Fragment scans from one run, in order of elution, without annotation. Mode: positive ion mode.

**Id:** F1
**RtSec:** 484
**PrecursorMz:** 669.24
mz|RA
392.1717|30
525.9968|35
529.7948|45
589.1570|33
606.1640|34
607.4677|44
609.5087|52
614.4233|33
615.2545|51
623.1448|62
624.3568|70
625.3475|140
626.2751|49
632.5507|78
633.1967|185
634.0183|69
638.2231|31
639.3682|76
650.2446|155
651.2160|1000
652.1102|125
660.5182|31

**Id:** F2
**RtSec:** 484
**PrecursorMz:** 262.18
mz|RA
166.1553|32
175.0448|60
188.0462|42
189.1382|32
190.1441|42
202.0390|111
204.0761|49
206.0423|57
216.1022|373
217.1723|63
218.1100|159
219.1286|64
220.1494|139
226.0241|147
227.1120|37
232.0801|102
233.0947|35
234.1641|114
244.0956|1000
245.0589|250
247.0041|33
253.1673|39

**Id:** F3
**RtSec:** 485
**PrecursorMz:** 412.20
mz|RA
312.2413|23
323.2100|36
332.2371|21
348.0564|27
349.3024|21
350.1195|52
352.0261|34
353.2133|22
358.1169|36
364.1842|35
366.0786|102
367.2528|45
368.2214|117
369.2952|22
376.1585|183
377.1003|62
382.0665|86
384.1683|48
393.1844|118
394.1068|1000
395.0734|191
403.1383|28

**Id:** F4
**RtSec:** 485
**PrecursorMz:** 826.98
mz|RA
401.3139|55
474.1750|80
692.9302|86
711.0628|94
729.0213|71
747.1115|60
752.3557|62
765.4072|53
772.2078|74
777.8597|87
782.2968|170
783.2103|264
790.0330|137
791.1229|146
796.4096|67
797.3366|80
808.2266|1000
809.0786|626
809.6773|77
810.3005|66
812.3171|73
818.1169|69

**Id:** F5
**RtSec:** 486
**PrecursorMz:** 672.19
mz|RA
303.2718|43
453.5280|44
525.9993|52
552.2535|42
555.3550|47
566.3596|65
568.5239|46
595.1149|56
610.2294|45
612.2214|61
625.9931|137
627.3146|255
628.1443|276
631.5230|66
636.0467|215
636.9357|191
640.3048|43
641.3985|72
642.3384|123
653.2610|533
654.2093|1000
655.1155|190

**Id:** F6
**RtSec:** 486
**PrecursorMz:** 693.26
mz|RA
353.0818|43
382.9218|34
587.1337|28
605.2651|47
613.0238|26
613.5445|32
628.5900|33
631.1876|44
632.5123|33
638.3525|46
639.3609|91
647.1024|62
649.1840|165
656.9960|158
658.1083|74
662.3700|36
663.3066|60
664.3813|31
674.3430|72
675.1050|1000
676.2175|92
684.3332|43

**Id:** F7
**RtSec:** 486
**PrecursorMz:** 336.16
mz|RA
220.1875|31
236.0685|28
246.0820|28
260.2630|30
272.2450|36
274.2139|60
276.1539|61
276.9539|68
278.1380|31
288.1039|31
289.2118|37
290.2169|222
291.1695|45
292.2482|192
300.0973|112
301.0618|54
304.1070|61
306.2173|66
317.2501|65
318.1234|1000
319.0623|190
327.0114|32

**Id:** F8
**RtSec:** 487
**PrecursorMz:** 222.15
mz|RA
102.9496|111
120.9738|876
130.9650|1000
135.0045|45
147.9238|32
162.9817|724
175.9627|51
194.0804|34
203.1251|93
204.0542|337
205.1328|30

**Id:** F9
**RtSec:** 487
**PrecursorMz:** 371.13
mz|RA
283.0210|33
307.1284|45
308.1097|41
309.2002|59
310.1670|62
311.2446|51
317.1861|48
323.2251|32
324.0946|75
325.1191|114
326.1753|84
327.1568|111
328.0930|38
334.1398|86
334.9899|161
336.1553|34
340.1260|60
341.1748|88
352.0786|585
353.0735|1000
354.0120|146
362.3673|44

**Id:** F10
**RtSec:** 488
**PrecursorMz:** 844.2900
mz|RA
322.2471|90
363.0294|75
611.9990|70
623.6133|75
640.6396|85
702.4601|103
728.9564|99
743.1994|88
763.5846|83
772.1204|71
781.9788|224
782.6050|110
797.9907|101
800.1915|278
808.1519|231
814.3854|184
815.0474|75
816.1253|112
824.8586|81
825.5939|122
826.2188|1000
834.6967|253

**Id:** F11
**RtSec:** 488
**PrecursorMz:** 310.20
mz|RA
208.1366|29
222.0974|32
226.0443|39
231.9760|49
236.0630|48
237.1474|30
246.0391|33
246.9635|34
248.0793|64
250.1340|186
251.1212|30
264.1394|236
265.2579|40
266.1795|93
274.1471|154
278.0337|84
280.1862|52
282.1022|80
291.1842|50
292.0587|1000
293.1210|104
300.8855|40

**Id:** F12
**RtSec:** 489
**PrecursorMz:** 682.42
mz|RA
549.4105|40
556.3398|69
570.3735|39
602.1179|112
604.3495|47
619.0024|44
620.1896|205
621.1938|58
622.2422|61
623.2332|62
628.1985|38
629.1699|65
634.6631|37
637.5496|47
638.2213|130
646.3473|201
647.0544|40
652.3309|231
664.1944|1000
665.1697|299
672.7457|67
673.3243|57

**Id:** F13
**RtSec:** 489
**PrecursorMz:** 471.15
mz|RA
383.2033|29
391.2194|47
408.1393|49
409.1974|77
410.3368|55
411.2379|48
417.3415|33
423.1591|29
424.1333|75
425.1910|131
426.2574|169
427.2563|114
434.1443|107
435.0138|223
439.1874|43
440.2480|85
441.1912|72
442.3141|34
443.1629|45
452.1736|729
453.1077|1000
454.1344|187

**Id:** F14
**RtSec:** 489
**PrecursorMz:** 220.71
mz|RA
136.9649|73
159.9714|59
161.0257|74
162.0546|83
164.0114|36
174.0492|158
175.0246|168
176.0643|127
176.9961|102
178.0921|176
179.0505|82
187.9641|53
189.1395|40
190.0724|54
191.0862|70
192.0286|172
192.9813|132
201.9764|794
203.0692|1000
204.1014|61
205.1416|37
206.0165|41

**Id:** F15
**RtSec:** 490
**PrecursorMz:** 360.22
mz|RA
174.0967|34
216.0677|36
218.0092|28
231.9847|35
262.1674|109
272.1252|28
296.2090|44
297.0375|35
298.1780|68
300.1837|36
302.0824|50
314.0831|131
315.1065|70
316.1305|113
317.1708|34
324.1792|98
324.9319|67
330.2242|60
332.1713|40
341.2059|94
342.2058|1000
343.1196|321

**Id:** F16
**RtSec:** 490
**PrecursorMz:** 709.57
mz|RA
482.1457|33
599.4255|28
603.5486|31
609.2744|34
611.1635|27
629.2579|55
634.2756|42
643.5209|33
647.1578|82
654.9233|48
662.8184|67
664.2599|58
665.2245|191
669.8689|41
673.1471|178
674.2991|30
679.2446|121
681.8003|35
690.5144|57
691.1331|1000
692.0344|228
692.5351|27

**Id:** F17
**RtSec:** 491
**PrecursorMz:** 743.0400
mz|RA
505.8321|76
662.2936|113
671.2809|77
676.4854|120
680.1448|198
681.2989|215
683.1364|83
689.2236|74
693.3782|103
697.3668|76
698.0673|198
699.2153|141
701.5961|61
707.1229|148
710.2351|76
712.2120|86
712.8147|113
713.3328|125
714.1236|62
724.2526|881
725.2101|1000
726.1346|101

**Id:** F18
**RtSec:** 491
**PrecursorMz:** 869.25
mz|RA
465.4209|66
584.2559|97
619.1940|116
692.3419|69
698.1777|107
700.7697|71
721.6633|72
739.9374|107
752.3344|74
753.4758|63
794.3257|90
807.3959|185
815.1986|226
824.7676|155
825.3950|365
833.2059|154
839.7133|130
844.9683|68
850.3073|860
851.1744|742
853.9254|213
869.2583|1000

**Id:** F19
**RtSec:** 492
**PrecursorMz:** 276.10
mz|RA
174.0975|50
176.0878|42
190.0535|39
202.2032|46
204.0624|44
214.2378|39
216.1243|99
218.1045|40
220.1809|61
230.0827|172
231.0406|59
232.0702|152
233.1489|40
234.0326|73
244.1173|49
246.1400|94
248.0380|114
257.1265|107
258.0930|1000
259.1798|55
261.1312|65
267.0860|40

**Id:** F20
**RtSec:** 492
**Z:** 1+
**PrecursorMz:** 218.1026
mz|RA
125.8813|57
138.0117|69
146.9960|46
150.0306|37
154.0465|161
158.0885|388
160.1247|48
167.9718|295
172.0528|154
173.0691|49
174.1239|50
175.0491|60
176.0311|91
185.8919|162
188.0770|160
188.9172|44
190.0403|257
198.9719|124
199.9753|1000
200.9229|81
203.1128|41
208.8087|78

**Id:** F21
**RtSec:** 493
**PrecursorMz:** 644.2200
mz|RA
485.2639|47
487.2170|29
555.4988|34
564.5978|56
566.2521|28
580.6114|26
581.3190|31
582.1083|69
584.0683|32
591.0502|36
596.0910|51
598.0795|51
599.3768|85
600.2084|146
608.1741|155
609.0798|146
612.2227|31
614.1558|97
621.6987|25
625.3723|177
626.1711|1000
627.2170|97

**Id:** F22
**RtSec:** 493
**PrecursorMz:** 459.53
mz|RA
379.0306|56
394.9480|60
397.2477|49
398.1726|75
399.0903|82
400.1855|67
405.1180|66
406.1927|49
413.1453|114
414.0275|116
415.1697|108
416.1236|102
423.0739|145
424.0623|187
429.2830|91
430.2441|100
431.1845|110
440.7061|114
441.2311|989
442.1911|1000
443.1116|93
450.2593|100

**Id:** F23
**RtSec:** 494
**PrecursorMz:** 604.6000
mz|RA
506.6115|66
515.2943|32
522.3044|34
524.1539|38
538.3804|34
542.1783|150
543.2994|74
544.1901|66
545.3339|35
550.3564|52
551.1984|54
558.1027|40
559.2731|50
560.1816|151
561.0433|136
568.1152|109
569.0623|239
575.1686|77
586.0786|1000
587.2344|696
594.9202|136
595.6180|39

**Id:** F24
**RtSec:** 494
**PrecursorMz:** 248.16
mz|RA
95.9513|37
148.0683|48
160.0200|76
161.0366|73
174.0707|27
178.0381|27
178.9856|34
188.0105|33
198.1524|709
202.0878|101
204.1036|78
206.0617|30
212.9827|22
217.9192|102
220.0065|47
230.1094|1000
231.0677|97
233.1542|25
238.9414|35

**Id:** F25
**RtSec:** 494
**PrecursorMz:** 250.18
mz|RA
178.1441|64
187.1053|60
187.9928|29
190.1233|56
192.0715|52
194.0622|39
198.1107|44
204.0814|188
205.1088|54
206.1323|76
207.0440|62
208.1365|50
214.2444|36
215.1314|51
218.1059|29
219.0890|48
220.0672|90
222.2380|61
231.2240|79
232.0839|1000
233.1519|110
241.1478|36

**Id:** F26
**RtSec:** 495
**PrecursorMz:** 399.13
mz|RA
266.1301|25
300.1071|24
301.2322|23
319.1851|25
325.2897|23
335.0971|55
336.1579|28
337.2727|48
338.2653|34
339.2935|40
353.0801|82
354.0916|73
355.1806|170
362.2454|55
363.0555|133
367.1585|41
368.2007|41
369.1934|74
371.1999|67
380.1920|202
381.1175|1000
382.0439|135

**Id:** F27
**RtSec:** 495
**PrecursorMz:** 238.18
mz|RA
178.0272|1000
192.0126|32
210.0891|30
220.0955|282
221.1464|22

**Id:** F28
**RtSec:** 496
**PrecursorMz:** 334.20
mz|RA
176.1150|290
216.1504|69
220.2018|67
234.1537|29
244.1006|56
252.0060|31
256.0875|38
260.1305|84
270.1454|32
272.1764|72
274.1816|81
275.0879|32
288.1602|180
290.2262|223
292.2049|49
298.1548|94
299.1097|78
302.1609|40
304.0631|63
306.1570|39
316.1601|1000
317.1409|160

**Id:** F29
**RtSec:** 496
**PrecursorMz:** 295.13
mz|RA
179.0122|62
194.9697|35
217.2675|56
223.0698|49
232.2183|46
233.1138|78
234.0959|85
235.2599|73
248.1160|53
249.1426|180
250.1461|221
251.1371|122
252.1501|50
258.0829|47
259.0712|115
263.0666|42
265.1396|48
266.0965|53
267.0178|97
276.2186|493
277.1095|1000
278.0981|128

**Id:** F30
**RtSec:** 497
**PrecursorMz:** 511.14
mz|RA
422.1260|34
423.2960|26
431.2143|35
448.2614|46
449.1730|53
450.1941|25
451.1371|29
456.0956|23
456.9466|39
463.0957|38
465.1015|89
466.1316|72
467.1815|112
468.0133|29
475.0786|187
479.3637|40
481.1677|56
488.4029|23
492.2597|168
493.1823|1000
494.1172|102
502.4622|37

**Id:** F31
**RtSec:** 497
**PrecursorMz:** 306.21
mz|RA
178.0927|33
216.1224|33
232.0125|44
234.1566|39
242.1530|44
244.0453|63
245.1697|34
246.1750|82
248.0689|51
260.1304|273
261.1027|75
262.0983|200
263.0833|39
264.1232|66
270.1540|65
270.9519|45
274.1241|44
276.0037|59
278.0611|76
287.1502|102
288.0673|1000
289.0611|154

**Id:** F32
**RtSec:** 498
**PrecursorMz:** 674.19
mz|RA
308.2392|66
543.2140|62
566.7942|65
593.2902|62
611.2172|186
612.2338|109
613.2984|55
614.1519|52
615.0594|80
619.2397|98
620.2333|109
628.3530|85
629.2755|189
630.3151|136
637.1700|134
637.9166|78
642.3505|112
643.3064|179
644.3013|235
655.2181|970
656.2151|1000
657.0201|86

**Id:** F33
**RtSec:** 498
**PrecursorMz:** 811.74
mz|RA
290.1666|63
392.1569|62
502.9582|71
525.7407|63
731.2120|98
749.2101|96
750.1606|58
752.0152|83
767.4785|225
775.3717|199
776.1470|105
779.4843|96
780.9019|107
781.5162|79
783.5226|65
784.7535|96
787.5421|56
792.7808|437
793.3807|1000
794.2335|510
795.2593|79
802.1169|55

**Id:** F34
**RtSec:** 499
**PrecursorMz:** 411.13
mz|RA
329.0663|30
347.1099|42
348.2768|45
349.1343|66
350.2542|34
351.0687|39
352.0754|26
357.2203|39
364.3158|57
365.1530|172
365.9507|47
367.1758|130
374.1466|45
375.0737|182
379.1687|37
380.1750|31
381.1434|121
382.0644|24
383.1245|42
392.2329|291
393.0610|1000
394.1368|145

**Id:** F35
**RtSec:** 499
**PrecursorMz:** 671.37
mz|RA
367.3791|28
514.9943|30
573.2700|31
591.2720|32
599.3430|53
608.1750|29
609.3189|52
611.1526|27
612.5475|27
617.3301|62
618.0658|45
625.1099|46
627.2411|144
628.1784|58
635.1309|312
636.0180|74
641.2715|161
643.9504|32
653.0898|1000
653.6058|39
654.2487|272
661.7536|73

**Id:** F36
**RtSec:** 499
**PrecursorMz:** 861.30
mz|RA
351.9349|61
505.2356|59
551.6339|59
614.7142|67
617.3237|60
643.4879|70
728.4208|61
735.7036|61
751.5372|60
773.9125|71
781.4664|125
797.4086|44
800.0579|135
815.4424|61
816.5980|73
817.2847|121
818.5309|51
825.4652|163
831.4121|69
840.7689|60
842.2048|104
843.1393|1000

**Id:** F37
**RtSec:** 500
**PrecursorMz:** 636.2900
mz|RA
483.3128|33
556.1009|41
574.2399|137
575.2935|66
576.3393|55
581.9329|38
588.4160|41
590.2668|73
591.2301|71
592.3746|168
593.2377|44
600.1024|164
601.2383|130
603.2884|50
606.2939|95
607.2537|53
608.2779|33
617.3670|37
618.1348|1000
619.1471|290
620.1049|47
627.9601|40

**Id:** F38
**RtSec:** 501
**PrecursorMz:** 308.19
mz|RA
175.0836|62
192.1167|128
210.1903|32
216.0786|41
244.1409|50
246.0609|50
247.1471|45
248.0369|52
254.2019|39
261.1911|47
262.1485|208
263.1854|118
264.1845|209
272.1492|315
276.1476|31
278.1113|39
279.2309|29
280.1850|38
289.2189|163
290.1153|1000
291.2715|65
308.1932|214

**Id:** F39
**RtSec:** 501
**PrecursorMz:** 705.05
mz|RA
420.3368|40
563.0835|37
604.4377|44
607.4387|54
609.5297|36
620.9631|34
649.9608|40
658.8456|43
660.3018|111
661.2036|169
668.1963|44
669.0317|147
669.5656|51
670.1213|39
674.1280|153
674.7883|64
675.3251|115
686.2604|1000
687.3068|634
688.1967|55
693.2348|36
695.6442|135

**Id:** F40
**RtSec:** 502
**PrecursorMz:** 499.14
mz|RA
419.2717|36
425.1908|20
435.1541|33
437.1744|41
439.0201|44
445.0988|27
451.2204|33
453.1415|87
454.1156|42
455.1777|115
462.3220|38
463.0441|188
463.9157|44
469.0913|66
480.1801|204
481.1127|1000
482.0869|124

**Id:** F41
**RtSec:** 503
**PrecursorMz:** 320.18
mz|RA
200.1628|27
220.0789|31
228.1857|21
230.2305|33
234.0832|22
246.1302|102
256.2350|58
258.2722|56
260.0956|88
261.1636|26
272.2122|24
274.1358|167
275.1093|26
276.1709|134
284.1651|70
285.0392|61
287.9626|34
290.1573|52
292.0361|71
302.1452|1000
303.1273|133
310.8355|33

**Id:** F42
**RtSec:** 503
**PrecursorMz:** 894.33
mz|RA
420.3596|164
586.1760|146
612.5775|88
618.3796|128
695.6541|102
708.3638|183
758.7225|105
776.3459|91
778.3195|90
785.1698|132
829.9462|118
849.2913|310
855.4236|78
858.0799|143
863.2796|243
864.1125|135
867.6917|237
871.9261|84
874.9488|235
875.5776|139
876.1201|1000
885.2194|190

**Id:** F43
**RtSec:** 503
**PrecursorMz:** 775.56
mz|RA
412.1686|36
537.2361|36
549.0526|45
552.4491|40
657.8936|61
703.3189|42
713.1083|164
715.5928|55
729.0587|99
731.2389|116
732.3218|55
739.2130|209
740.2810|90
742.8711|60
745.3577|151
748.3727|69
755.8599|37
756.4924|65
757.1467|1000
758.2532|246
766.4111|47
767.1424|57

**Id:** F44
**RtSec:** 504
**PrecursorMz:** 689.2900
mz|RA
373.0916|53
463.0100|46
488.8814|40
517.1539|48
599.1717|81
601.0199|40
609.1599|62
618.0552|50
626.2819|57
627.0098|103
629.3126|43
635.3494|54
643.1567|67
644.4604|62
645.1071|251
651.9964|45
653.1806|140
660.4952|71
670.2808|310
671.1440|1000
672.1907|248
679.6168|43

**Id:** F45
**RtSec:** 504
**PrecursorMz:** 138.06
mz|RA
68.9722|98
81.9874|51
93.8813|48
94.9800|78
95.9371|1000
96.8846|63
97.9831|27
109.0441|47
109.9023|412
119.9681|243
120.9484|67

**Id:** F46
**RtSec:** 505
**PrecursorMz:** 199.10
mz|RA
69.0558|67
78.8926|68
80.8873|99
82.9491|208
94.9104|107
96.9336|150
106.9157|124
108.9759|135
110.9703|78
121.0227|149
124.9804|72
139.1308|100
140.9556|317
152.9357|233
154.9456|63
158.0054|59
163.0692|117
167.1147|84
170.9223|191
180.1024|71
180.9917|1000
181.9617|150

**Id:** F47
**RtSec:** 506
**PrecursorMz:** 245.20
mz|RA
113.9268|1000
168.0761|67
184.9908|30
186.0660|419
189.0251|21
199.1006|105
201.2206|80
202.1732|23
203.0238|62
209.1909|29
210.0991|89
216.9987|89
227.0883|640
228.0514|348
230.1588|25

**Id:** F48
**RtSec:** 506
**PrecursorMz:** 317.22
mz|RA
162.0448|21
245.0955|23
255.2830|21
257.1973|87
269.2619|90
271.1693|45
273.1652|72
281.1757|80
287.2179|1000
289.1292|48
299.1419|568
300.0741|43
308.0540|26

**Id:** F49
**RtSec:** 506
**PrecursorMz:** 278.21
mz|RA
166.1936|28
176.0898|35
190.1700|35
204.1171|41
206.1348|56
208.1346|216
215.0004|87
216.0512|30
218.1346|97
220.1493|145
222.1439|31
232.1266|317
233.0955|73
234.2069|89
235.0839|46
236.2070|37
242.0807|56
246.0974|201
248.0789|43
250.1740|75
260.1180|1000
261.0291|168

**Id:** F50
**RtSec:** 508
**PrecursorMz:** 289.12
mz|RA
203.1172|21
229.0118|40
242.1936|23
243.0186|79
244.1352|62
245.0999|136
253.1023|179
257.0299|21
258.2299|51
259.1259|36
260.2431|20
261.0895|30
270.1416|153
271.0637|1000
272.0984|34

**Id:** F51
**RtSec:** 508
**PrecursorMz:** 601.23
mz|RA
371.1170|37
422.3754|38
456.2588|38
511.2159|54
528.9742|60
536.9728|40
539.1094|106
555.2592|80
556.3673|57
557.2800|204
558.1039|67
564.2709|87
565.1992|238
566.1315|53
569.3760|36
570.3754|46
571.2351|55
573.3582|43
582.2899|261
583.1597|1000
584.2614|182
591.9704|39

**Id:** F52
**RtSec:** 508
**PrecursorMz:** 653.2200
mz|RA
434.1172|35
555.1782|63
573.3757|46
590.2764|41
593.4449|37
598.5509|39
599.2822|33
607.1790|62
608.2802|122
609.1115|134
616.2503|52
617.1724|173
618.1577|45
622.3344|36
623.1942|89
624.2302|33
625.3720|59
630.7626|45
633.7780|47
634.4088|401
635.2462|1000
636.2705|146

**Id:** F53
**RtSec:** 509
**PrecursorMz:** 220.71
mz|RA
124.0460|37
149.9922|45
160.0988|37
160.8592|64
163.1696|35
173.9965|81
174.9302|178
176.2100|80
176.9861|120
178.0818|146
179.0856|65
188.1566|67
189.0199|76
190.1771|62
191.0426|110
192.0468|134
192.9845|157
194.1439|35
202.0360|765
203.0403|1000
204.1829|89
205.0851|62

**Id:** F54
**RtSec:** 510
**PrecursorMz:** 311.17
mz|RA
121.0295|69
134.9737|111
137.0321|75
143.0070|48
144.8797|55
163.0324|211
181.0377|115
185.0193|85
199.1655|48
245.0188|53
246.9548|49
251.0756|84
263.0619|44
265.1252|170
266.0760|59
267.0923|91
275.1886|92
279.0776|59
281.1112|64
283.2369|81
293.0917|1000
294.1181|112

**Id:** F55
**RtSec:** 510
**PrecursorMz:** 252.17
mz|RA
137.9872|68
166.0235|281
178.0306|46
184.0334|22
192.0180|43
193.0699|23
194.0742|1000
196.1262|21
206.1085|52
208.0695|31
216.1551|29
217.1217|38
222.0679|31
223.9853|45
233.1757|33
234.0379|993
235.1609|79
243.1119|24

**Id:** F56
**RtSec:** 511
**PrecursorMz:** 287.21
mz|RA
241.1142|55
242.0933|36
243.0813|50
257.2191|748
259.0457|37
268.2478|21
269.2150|1000
270.1608|53

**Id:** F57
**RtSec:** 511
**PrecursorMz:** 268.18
mz|RA
163.1196|37
168.0754|26
175.0652|40
176.9627|32
204.1366|35
206.1035|32
206.8873|25
208.0489|89
212.0538|33
220.1218|40
222.0752|177
223.0748|28
224.1645|76
226.0648|33
232.0992|86
236.0562|50
238.1180|36
239.1246|33
239.9625|80
250.0817|818
251.0128|1000
258.9353|48

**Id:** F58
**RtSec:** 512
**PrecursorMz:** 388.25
mz|RA
326.1897|43
328.2706|24
342.1576|53
343.1491|35
344.1816|116
352.1109|64
352.9883|53
356.1466|32
358.2121|51
360.0981|35
370.2048|427
371.2232|1000
379.1408|20

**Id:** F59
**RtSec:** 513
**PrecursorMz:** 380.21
mz|RA
180.0742|28
290.0813|31
298.2635|25
306.1574|33
316.2781|32
318.3286|92
320.2371|47
321.2126|25
322.3099|22
332.1331|37
334.2258|172
336.2574|126
344.0867|81
348.2073|20
349.1339|27
350.1579|70
352.2632|51
362.1717|1000
363.1095|110

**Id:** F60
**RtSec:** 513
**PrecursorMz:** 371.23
mz|RA
132.9370|144
177.0202|121
221.0430|47
265.0622|40
283.0899|70
307.0233|40
309.0744|68
311.1425|51
312.0845|45
317.0174|50
324.2306|64
325.1237|120
326.1967|98
327.1620|186
335.0562|139
336.2609|45
339.2026|47
341.1938|97
343.2717|56
352.2165|354
353.1386|1000
354.1381|208

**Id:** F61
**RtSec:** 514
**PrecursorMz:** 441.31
mz|RA
361.0959|37
377.0453|55
378.2856|28
379.1694|71
380.1806|36
381.0454|28
382.1685|40
387.1211|59
395.1180|133
396.1462|90
397.1707|108
398.1382|62
405.0941|206
406.1647|85
409.2361|38
410.3798|28
411.2881|87
412.2608|29
413.3736|42
422.3382|83
423.1295|1000
424.1181|359

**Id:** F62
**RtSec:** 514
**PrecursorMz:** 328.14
mz|RA
226.1215|27
228.1348|69
246.1053|26
254.1993|36
256.1725|25
264.0981|66
266.1080|38
268.1185|109
281.0934|39
282.1608|139
283.0381|66
284.1738|145
286.1393|28
292.0604|132
293.0873|40
296.0762|45
298.1797|91
300.1888|61
309.2830|67
310.1176|1000
311.0028|186
318.9844|50

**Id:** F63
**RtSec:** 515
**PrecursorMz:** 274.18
mz|RA
160.0752|29
174.1097|40
175.1355|28
187.1945|27
200.2136|76
204.1538|29
214.1234|43
216.0617|34
218.0000|37
227.0662|60
228.1136|209
229.0751|62
230.1308|108
232.0633|60
238.1616|34
242.1909|29
244.2448|130
246.0847|81
256.1087|1000
257.0539|130
259.2625|53
264.9588|28

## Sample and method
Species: Ircinia campana
Acquired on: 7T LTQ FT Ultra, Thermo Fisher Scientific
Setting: near-shore hard bottom reef
Method: reverse phase LC, positive ESI, FT-ICR
Treatment: inhalant reef water
Material: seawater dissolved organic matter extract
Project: MetaboLights MTBLS281 - GNPS Sponge exhalent seawater contains a unique chemical profile of dissolved organic matter
